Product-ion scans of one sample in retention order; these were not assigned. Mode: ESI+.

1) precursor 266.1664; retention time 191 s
Mass	72.0872	84.0868	117.0756	119.0883	120.0866	122.0404	129.1061	137.0645	144.0847	145.1064	149.0067	149.0625	151.0807	152.0195	164.0734	177.0571	178.0351	180.0146	191.0736	202.0264	203.0752	218.0844	219.0695	220.0337	224.0515	224.0832	253.0873	256.0531
relative abundance	114	165	69	95	76	141	81	999	175	70	80	72	77	189	145	235	115	211	152	72	75	103	254	74	76	70	80	150

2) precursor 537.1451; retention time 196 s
Mass	187.0106	205.0213	206.0251	223.0315	224.0343	241.0419	242.0453	259.0524	368.0843	371.0829	372.0859	386.0928	389.0930	390.0974
relative abundance	64	576	62	999	108	874	97	68	35	464	102	33	188	47

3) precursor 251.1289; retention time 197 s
Mass	84.0874	107.0550	110.0754	121.0682	133.0008	137.0653	151.0107	159.0171	161.0309	169.0250	177.0270	179.0370	187.0112	188.0148	191.0319	195.0371	197.0542	204.9875	205.0205	206.0255	209.0413	211.0345	213.0466	223.0315	224.0352	241.0408	242.0470	251.1267
relative abundance	45	38	35	74	153	35	149	49	81	120	80	35	474	49	94	83	41	34	908	49	242	51	64	999	94	456	75	55

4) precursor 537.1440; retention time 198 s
Mass	110.0765	116.0750	156.0825	164.0755	187.0105	191.0745	205.0210	206.0233	206.1212	223.0311	224.0337	240.9939	241.0417	242.0459	251.1222	259.0543	293.1571	353.0770	368.0810	371.0819	372.0862	386.0923	389.0923	390.0952	395.4830	458.2629	535.2040
relative abundance	26	32	24	22	62	39	697	68	20	999	119	23	997	121	27	79	22	22	45	484	111	41	159	56	28	22	26

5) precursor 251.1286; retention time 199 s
Mass	91.0597	93.0757	107.0894	121.0700	132.9996	133.1063	135.1209	136.1256	137.1112	145.1069	151.0107	161.0337	169.0264	177.0280	179.0423	187.0102	195.0316	205.0211	205.0917	209.0420	211.0420	223.0311	223.1009	224.0421	233.0820	234.9542	236.0414	241.0417
relative abundance	81	75	64	86	112	65	196	215	98	62	195	79	150	65	134	476	66	999	93	253	77	999	78	69	83	102	67	356

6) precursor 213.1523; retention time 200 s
Mass	77.0437	79.0607	81.0748	83.0534	91.0599	93.0751	95.0536	95.0900	97.0701	105.0493	105.0752	107.0907	121.0689	125.0647	133.1058	135.1215	136.1252	149.1372	177.1314	195.0962
relative abundance	24	180	41	38	65	309	21	26	53	52	49	140	24	20	116	999	60	65	36	22

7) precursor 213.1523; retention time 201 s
Mass	67.0609	79.0606	81.0756	83.0550	84.9668	91.0589	93.0751	95.0545	95.0881	97.0700	105.0501	105.0744	107.0534	107.0906	109.0692	111.0857	121.0685	125.0640	131.0916	133.1063	135.0904	135.1212	136.1244	147.1199	149.1372	151.1168	153.1336	177.1321
relative abundance	31	146	36	39	23	60	350	48	23	36	53	66	48	224	37	23	22	30	27	147	25	999	61	29	47	30	22	22

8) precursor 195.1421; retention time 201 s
Mass	77.0440	79.0596	81.0766	91.0602	93.0748	94.0832	95.0549	97.0691	105.0495	105.0746	107.0541	107.0906	133.0682	133.1056	135.0490	135.1217	146.0644	151.1162	173.0116
relative abundance	33	154	80	232	304	41	37	38	100	92	83	277	37	168	100	999	35	33	34

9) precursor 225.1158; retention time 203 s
Mass	81.0759	91.0603	95.0533	105.0745	107.0896	117.0594	117.0753	119.0900	121.0709	125.0657	131.0890	133.1054	134.0635	137.1015	144.0498	145.0529	149.0986	156.9781	157.0749	158.9750	161.1041	162.0603	163.0627	174.9911	184.9725	187.0100	205.0247	223.0302
relative abundance	85	398	94	185	117	86	89	725	105	91	88	195	119	379	119	181	84	108	111	88	84	291	999	130	148	99	102	87

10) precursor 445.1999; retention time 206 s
Mass	72.0882	86.1027	107.0569	110.0756	120.0849	129.1082	149.0649	156.0832	164.0768	181.0541	205.1366	206.1217	207.1252	269.1553	276.2105	283.1029	297.0778	298.0810	311.0879	314.0854	357.0995	358.1061	428.1738	429.1766	442.2727	443.2509	443.2816	445.1973
relative abundance	153	151	139	96	126	112	101	99	95	122	185	736	134	99	122	113	741	114	113	166	999	293	295	108	174	107	105	258

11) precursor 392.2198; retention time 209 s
Mass	69.0780	70.0704	84.0853	86.0664	86.1010	88.0799	98.1014	110.0746	120.0857	138.0947	142.1287	145.1066	146.0657	155.1224	162.0600	171.1540	172.1539	177.0582	181.1381	199.1481	200.1496	235.1184	261.1318	267.0560	279.1299	319.1761	320.1796	375.1627
relative abundance	75	60	95	70	182	99	629	102	326	60	108	69	96	190	60	512	87	95	104	999	124	112	69	67	74	908	93	63

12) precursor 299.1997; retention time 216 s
Mass	84.0847	91.0566	96.0868	110.0777	112.0785	124.0801	124.1178	125.0793	126.0959	130.0703	131.0908	137.0656	140.1117	141.1140	148.0789	152.0628	157.1028	165.0275	180.1039	209.1688	223.0813	229.0785	230.9369	253.1933	255.1189	255.1738	297.1667	299.2002
relative abundance	81	40	53	57	66	999	72	49	89	43	48	51	793	55	65	39	47	39	48	65	69	60	42	52	77	234	46	541

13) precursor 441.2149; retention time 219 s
Mass	72.0872	98.0657	107.0552	114.1037	115.0907	120.0854	132.1069	140.0857	147.0494	157.1113	204.1064	205.1083	206.1218	223.0786	225.0945	226.1002	267.1048	268.1108	283.0991	285.1147	286.1207	292.2054	323.0940	424.1885	438.2343	439.2256	439.2724	441.2137
relative abundance	116	277	113	112	139	85	87	128	568	201	235	100	140	99	560	135	309	90	119	337	94	121	120	100	113	145	103	999

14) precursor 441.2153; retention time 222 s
Mass	86.1021	97.0806	98.0651	115.0911	120.0892	132.0843	140.0871	147.0498	157.1130	187.1491	225.0956	226.1027	229.1592	233.0950	251.1427	253.0897	265.0925	267.1043	280.1204	283.0987	285.1176	286.1177	311.0929	323.0953	423.2003	439.2309	439.2733	441.2159
relative abundance	71	121	327	120	70	84	65	136	437	89	536	58	87	177	185	83	70	246	83	111	338	99	93	79	56	94	81	999

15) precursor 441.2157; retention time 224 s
Mass	72.0869	110.0747	120.0474	120.0863	132.0853	136.0792	137.0639	147.0465	157.1141	178.0902	201.0595	204.1065	215.1438	225.0943	233.0958	244.0641	256.0612	265.0873	267.1018	280.1208	291.0708	323.0925	325.1101	380.1180	422.1624	423.1634	439.1900	441.2156
relative abundance	144	157	243	145	250	124	999	235	186	250	687	160	128	331	138	148	269	190	146	199	129	541	126	202	822	244	397	586

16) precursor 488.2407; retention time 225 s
Mass	86.1022	102.0600	108.0492	120.0850	122.0646	124.0436	126.0600	138.0595	139.0623	148.0432	166.0543	166.0911	167.0569	170.1216	251.1406	295.1682	296.1710	341.1742	488.2410
relative abundance	30	21	84	46	131	21	84	229	22	44	999	21	115	68	24	115	24	33	225

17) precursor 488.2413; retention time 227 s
Mass	86.1027	102.0598	108.0493	120.0865	122.0648	126.0598	138.0594	145.0659	148.0445	166.0542	166.0901	167.0581	170.1212	210.0789	233.1310	243.0911	251.1443	295.1692	296.1713	341.1748	488.2419
relative abundance	39	25	109	65	126	97	233	25	45	999	32	102	78	25	27	29	29	122	22	21	190

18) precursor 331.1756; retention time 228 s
Mass	86.1022	107.0515	109.1052	116.0740	131.0904	137.0991	142.0868	145.1056	149.0629	157.1062	159.1228	181.1023	195.1211	211.1527	231.1474	239.1836	241.1974	245.0763	251.1824	257.1953	259.1544	259.2072	260.1581	269.1949	273.1673	287.2016	329.1312	331.1753
relative abundance	32	70	30	32	34	32	31	33	43	47	43	33	32	42	32	30	53	32	70	37	945	54	94	105	34	64	51	999

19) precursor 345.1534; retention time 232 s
Mass	86.1024	93.0756	107.0568	107.0912	117.0766	120.0911	121.0697	129.1077	130.0697	136.0706	147.1244	149.0626	159.1226	166.0903	178.0980	184.1022	190.1223	215.0923	230.0446	251.0833	263.0792	273.1332	274.1350	287.1514	299.0998	309.0900	343.2156	345.1540
relative abundance	103	90	55	70	61	66	123	70	80	58	64	53	53	222	75	185	56	55	84	70	56	899	68	67	81	162	54	999

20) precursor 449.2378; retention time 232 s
Mass	72.0865	84.0859	110.0744	112.0801	120.0854	130.0694	136.0785	146.0870	156.0777	161.0631	176.0826	177.0589	180.1061	181.1066	194.0821	271.1704	279.1362	289.1205	303.1782	308.1155	343.1528	345.1619	347.1531	365.1642	377.2163	378.2189	447.2481	449.2380
relative abundance	42	64	38	76	137	70	41	83	45	39	50	55	176	58	39	74	44	39	42	40	44	44	45	55	999	166	55	874

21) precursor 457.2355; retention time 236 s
Mass	86.1035	107.0537	110.0752	116.0755	120.0864	121.0685	126.0948	136.0430	137.0647	143.1228	144.1064	145.1078	149.0641	164.1136	180.1054	183.1555	206.1204	207.1230	229.1614	291.1709	292.1586	309.1847	310.1833	351.0551	454.2898	455.2408	455.2962	457.2402
relative abundance	77	143	70	73	139	81	368	85	69	113	259	83	80	75	138	83	999	198	73	94	297	514	79	81	92	87	105	136

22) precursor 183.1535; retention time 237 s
Mass	72.0874	91.0605	97.9739	113.9696	123.0169	128.0642	130.0506	137.0318	138.9681	140.9665	153.0284	158.9754	173.0182	174.9888	176.9832
relative abundance	999	44	111	67	51	42	49	75	46	106	45	111	41	58	90

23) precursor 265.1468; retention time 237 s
Mass	91.0593	93.0744	97.0341	105.0750	107.0895	109.0687	111.0504	117.0750	119.0915	123.0857	131.0903	133.0693	135.0851	141.0941	145.1061	147.0858	149.1002	151.0779	159.1211	163.0818	165.0966	167.1107	174.0416	177.1350	201.1338	219.1400	247.1342	249.1529
relative abundance	176	101	188	235	132	108	147	171	227	367	140	150	160	143	225	280	101	206	109	138	193	999	113	110	180	178	98	196

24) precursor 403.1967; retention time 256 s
Mass	273.1318	273.1698	331.1758	332.1763	333.1782	345.1888	357.1868	403.1964
relative abundance	21	67	999	183	23	95	20	970

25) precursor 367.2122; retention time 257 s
Mass	83.0922	84.0870	105.0721	107.0905	110.0669	120.0882	134.1011	135.0850	137.0671	146.1012	147.1217	161.1333	171.1125	180.1039	181.1113	183.1215	194.1228	205.1093	206.1214	276.2007	285.1865	331.0639	343.0611	349.2023	365.1957	365.2841	367.2127
relative abundance	77	59	72	63	86	82	80	54	82	215	101	60	55	94	60	53	57	59	162	100	54	66	77	89	129	55	999

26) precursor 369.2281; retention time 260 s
Mass	84.0935	145.1059	147.1214	159.1241	194.1164	203.0044	205.0210	221.0231	223.0315	229.0414	239.1857	241.0420	283.0721	296.0405	297.0464	299.0462	301.0814	309.0462	315.0531	325.0791	327.0573	341.0750	343.0857	351.0591	352.0609	353.2489	367.2108	369.2262
relative abundance	105	101	132	107	100	106	494	133	387	103	106	390	161	105	198	122	105	307	313	232	682	225	308	768	126	115	999	860

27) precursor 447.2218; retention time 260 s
Mass	95.0893	110.0747	128.0752	135.0860	136.0699	138.0949	156.0822	157.1071	159.1203	163.1161	180.1056	287.1559	289.1351	317.1627	317.1987	324.1471	367.1792	369.0648	370.0724	375.1536	375.2018	376.2047	377.2054	387.0763	389.2193	444.2472	445.2581	447.2226
relative abundance	27	44	27	26	37	31	35	27	49	28	42	33	26	30	61	52	25	379	27	34	999	206	35	223	86	38	90	917

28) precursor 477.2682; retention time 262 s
Mass	110.0760	156.0819	180.1049	211.0722	229.0783	247.0882	325.1516	333.1776	343.1700	344.1771	347.2047	351.1853	352.1890	369.1963	370.2027	405.2479	406.2525	407.2518	433.1584	451.1665	462.2737	475.2930	477.2686
relative abundance	21	18	70	31	21	22	32	42	18	27	17	93	38	63	19	823	176	38	29	24	19	23	999

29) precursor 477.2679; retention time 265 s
Mass	110.0778	126.0261	135.1216	156.0824	159.1202	175.1176	180.1051	187.1483	211.0697	229.0794	247.0861	247.1101	317.1806	329.1471	333.1736	337.2565	351.1876	352.1920	369.1976	405.2483	406.2496	433.1591	435.1700	451.1657	455.1986	461.2801	475.2755	477.2677
relative abundance	58	52	33	63	40	39	73	74	32	36	49	35	33	32	70	54	144	32	115	725	210	54	38	47	36	32	110	999

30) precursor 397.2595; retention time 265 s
Mass	83.0920	93.0743	107.0895	110.0726	131.0750	133.0680	136.9261	145.1053	147.0842	180.1048	199.1146	201.0929	263.0849	313.0780	331.0790	337.0827	344.2555	346.0903	355.0858	359.2711	360.2592	373.0964	377.2363	377.2849	379.2167	391.0959	395.2432	397.2586
relative abundance	48	55	57	59	204	60	53	79	49	48	60	64	168	60	72	57	68	86	65	49	71	47	83	71	54	92	652	999

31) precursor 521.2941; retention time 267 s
Mass	84.0872	120.0873	123.0859	123.1232	133.1068	147.1204	148.0094	159.1237	180.1042	250.1083	265.1545	309.0767	337.2170	378.1613	379.1555	391.0666	391.2356	395.4873	442.4862	449.1952	449.2741	450.2779	451.4962	498.4955	518.2551	518.3163	519.2946	521.2960
relative abundance	15	21	14	13	20	26	14	23	30	13	19	13	13	32	13	16	16	16	17	15	515	118	15	15	17	27	53	999

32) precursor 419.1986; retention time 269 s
Mass	95.0898	133.0219	133.1055	145.1055	173.0536	180.1039	191.0643	209.0758	231.0953	247.0875	249.1040	255.1263	257.1489	273.1706	284.0689	289.1367	307.1470	308.1522	345.1924	346.1973	347.1772	348.1844	363.2970	402.2345	403.1670	417.1657	417.2115	419.1993
relative abundance	70	73	53	70	86	58	127	100	82	52	324	42	49	393	75	265	275	96	999	120	560	107	47	48	44	77	582	689

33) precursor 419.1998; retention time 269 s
Mass	86.1037	105.0758	130.0678	133.0238	173.0527	191.0620	209.0726	231.0936	247.0771	249.1044	257.1583	264.1246	269.1929	273.1715	289.1361	307.1465	329.1632	332.1248	333.0753	334.1940	345.1928	346.1988	347.1770	348.1819	402.2471	403.2168	417.2111	419.2017
relative abundance	68	57	65	66	112	227	162	122	63	374	62	69	56	371	243	331	59	56	64	57	870	138	640	136	77	70	676	999

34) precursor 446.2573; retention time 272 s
Mass	81.0760	88.0258	124.0814	130.0895	131.0909	132.1075	133.0347	134.0320	136.0640	140.1123	145.1058	150.0606	151.1177	156.0798	158.1219	159.1213	213.1614	225.1263	241.1588	253.1950	279.2362	287.1638	288.1692	293.2160	351.1826	369.1964	375.2383	376.2406
relative abundance	30	29	141	41	36	39	37	63	33	149	31	36	42	51	36	30	29	37	40	77	35	181	59	37	53	33	999	168

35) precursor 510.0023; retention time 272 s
Mass	109.1049	120.0853	130.0732	137.0689	137.1024	144.0830	147.1248	156.0810	166.0877	180.0844	180.1058	184.0793	198.0932	246.1173	273.1205	283.1500	309.0981	349.1730	351.1839	355.0876	409.2374	410.2392	411.2361	413.2622	492.2105	507.2897	507.3306	508.3276
relative abundance	75	73	69	67	57	72	63	94	64	72	201	165	128	67	59	68	67	61	72	85	999	244	65	86	59	88	101	87

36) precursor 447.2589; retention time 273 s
Mass	107.0891	110.0760	124.0795	133.0366	134.0318	136.0676	140.1120	150.0630	156.0816	223.1341	253.1959	279.2333	287.1634	293.2124	351.1854	369.1980	375.2381	376.2402	377.2406	445.2607	447.2580
relative abundance	19	53	89	19	50	26	97	23	28	39	47	22	36	33	43	33	908	209	29	35	999

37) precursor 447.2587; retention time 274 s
Mass	110.0774	124.0806	134.0316	140.1118	150.0623	156.0834	253.1943	317.1974	351.1884	369.1986	375.2378	376.2426	377.2469	445.2605	447.2589
relative abundance	39	111	32	107	21	22	38	25	43	27	999	234	25	34	865

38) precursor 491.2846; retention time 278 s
Mass	133.1063	149.1009	180.1064	204.0711	333.1800	349.1700	351.1861	361.2229	367.1302	367.1783	369.1456	369.1971	419.2635	420.2654	421.2669	489.2989	491.2849
relative abundance	20	21	24	27	23	16	63	19	21	15	32	41	726	145	21	24	999

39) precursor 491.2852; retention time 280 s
Mass	149.1009	180.1070	190.0544	204.0696	233.1678	245.1557	258.1887	287.1688	304.1949	318.2838	333.1777	349.1731	351.1861	367.1303	368.1397	369.1468	369.1979	370.1531	387.2024	406.3813	419.2645	420.2678	421.2682	429.2350	447.2465	465.2528	489.2935	491.2851
relative abundance	30	93	29	105	33	43	49	87	32	84	46	56	37	208	121	111	57	28	31	37	700	141	32	35	39	47	29	999

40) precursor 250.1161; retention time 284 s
Mass	105.0748	134.0509	147.0829	150.0067	152.0594	165.0268	167.0435	182.0533	183.0558	184.0490	194.0527	229.0791
relative abundance	44	260	53	42	51	152	41	999	51	41	79	49

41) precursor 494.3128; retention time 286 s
Mass	133.1061	135.1220	136.0802	151.1161	159.0870	161.0649	165.0579	180.1060	182.0847	203.0747	204.0703	245.1553	258.1896	277.2178	287.1679	288.1699	304.1908	312.1976	313.1855	330.2089	331.2109	349.1716	376.2137	377.2173	412.2911	419.2606	491.2860	492.2928
relative abundance	98	98	140	99	119	211	180	272	117	141	493	253	266	140	432	140	125	999	374	488	121	94	250	103	250	130	175	93

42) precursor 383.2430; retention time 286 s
Mass	81.0759	107.0527	119.0925	121.1062	131.0908	134.1043	145.1078	147.1212	151.0841	163.1535	178.1287	182.0540	183.0536	184.0470	194.0537	250.1161	251.1194	252.1132	257.1933	346.2802	347.2887	363.2975	367.1838	380.2498	381.2314	381.2630	383.2417
relative abundance	52	36	36	41	76	48	71	49	37	52	38	999	82	52	219	562	79	46	37	47	36	72	45	47	377	480	562

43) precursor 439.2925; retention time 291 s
Mass	85.0726	103.0804	117.0968	121.0736	131.0752	132.0796	137.0616	145.1052	147.1217	166.0917	180.1079	202.1290	225.1666	282.2305	308.0666	335.2148	351.0901	353.2140	369.1949	371.2183	437.2501
relative abundance	52	165	69	51	999	128	61	81	52	88	60	67	106	52	55	46	66	48	73	58	183

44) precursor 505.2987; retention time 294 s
Mass	135.1227	145.1060	159.1218	199.1509	355.2657	356.2682	373.2740	375.2339	381.1956	411.2501	433.2789	434.2840	435.2845	502.3185	503.3294	505.3001
relative abundance	15	15	14	13	130	34	31	15	15	16	644	166	29	17	54	999

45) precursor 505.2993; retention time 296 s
Mass	119.0895	147.1223	159.1224	173.1375	182.0841	184.0644	200.0945	228.0941	313.1794	341.1730	349.1755	355.2669	356.2705	369.2020	373.2732	374.2833	375.2339	381.1951	411.2518	433.1899	433.2796	434.2814	447.2956	485.2994	502.3123	503.2582	503.3035	505.3004
relative abundance	14	16	16	22	20	23	45	18	35	16	16	120	17	13	31	18	13	20	17	14	499	127	32	20	24	20	54	999

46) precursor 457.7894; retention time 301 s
Mass	95.0919	105.0736	131.0786	133.1074	135.1221	145.1050	147.1222	149.1004	149.1375	159.1207	161.1354	173.1353	333.1732	355.2681	373.2762	389.2535	390.2541	409.1870	411.2234	413.2585	420.2799	427.1954	431.2671	445.2071	447.2413	449.2661	455.2399	456.2523
relative abundance	48	53	59	55	66	68	85	169	51	147	74	66	51	175	48	999	56	64	49	88	44	54	112	53	66	46	48	54

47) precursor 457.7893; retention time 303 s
Mass	109.1063	133.1070	135.1233	147.1202	149.1027	149.1365	157.1055	159.1226	161.1363	163.1177	201.1357	297.1969	333.1786	351.1917	355.2657	389.2542	390.2543	395.2480	409.1770	411.2258	413.2569	415.2312	427.2004	429.2306	431.2677	445.2043	447.2419	448.2472
relative abundance	79	83	71	82	194	57	61	164	90	59	62	62	81	66	196	999	101	66	61	62	63	57	77	133	138	98	148	70

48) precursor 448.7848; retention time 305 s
Mass	81.0760	105.0740	107.0886	120.0720	121.1060	135.1217	145.1039	147.1210	149.1371	159.1197	160.1241	161.1368	173.1373	193.1281	213.1679	337.2550	355.2651	356.2693	373.2771	411.2206	412.2288	429.2328	430.2406	435.2422	437.2800	446.2793	446.4000	447.2418
relative abundance	72	73	100	90	82	93	105	161	92	278	78	149	82	86	87	85	484	143	96	276	107	699	199	70	78	72	160	999

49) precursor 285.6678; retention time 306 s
Mass	81.0758	95.0909	105.0752	107.0903	119.0904	131.0908	133.1057	144.0675	145.1059	147.1208	157.1050	159.1211	161.1375	178.1025	185.0518	187.1099	191.1100	196.0998	197.1121	200.1188	203.0630	206.1181	215.1236	224.1281	233.1336	251.0988	269.1095	271.1248
relative abundance	95	136	163	107	96	109	161	86	154	112	94	240	130	123	89	172	128	121	301	190	95	719	888	999	298	127	113	153

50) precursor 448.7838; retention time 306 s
Mass	105.0756	107.0903	119.0900	124.0421	125.1030	131.0893	133.1057	135.1208	145.1050	147.1214	152.0630	157.1049	159.1213	161.1356	173.1380	207.1376	228.1077	255.2120	355.2661	356.2690	393.2092	411.2248	428.2530	429.2328	430.2386	445.2337	446.3994	447.2437
relative abundance	124	151	176	137	130	97	111	173	129	203	168	94	257	235	152	98	94	116	568	173	104	240	109	699	172	100	102	999

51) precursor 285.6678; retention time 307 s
Mass	81.0765	95.0902	105.0753	119.0900	133.1062	145.1063	147.1206	157.1053	159.1214	161.1359	169.1005	178.1042	185.0527	187.1093	191.1107	196.1141	197.1126	200.1179	203.0649	203.1058	206.1184	209.1257	215.1230	224.1287	233.1337	251.0992	269.1092	271.1239
relative abundance	121	121	139	140	135	123	129	90	242	143	90	100	90	161	87	125	265	246	98	129	786	94	849	999	255	123	102	110

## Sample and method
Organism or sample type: Mus musculus
MS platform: impact
Run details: infection phase: post; latitude and longitude as deposited: 32.84 N, 117.26 W; extract: 50% methanol; method: LC-MS C18 positive ESI, maXis Impact; health: Chagas disease (infected); treatment: Trypanosoma cruzi infection (CL+Luc); material: feces; time: day 64 post-infection
Tags: Chagas, fecal, Trypanosoma cruzi
Repository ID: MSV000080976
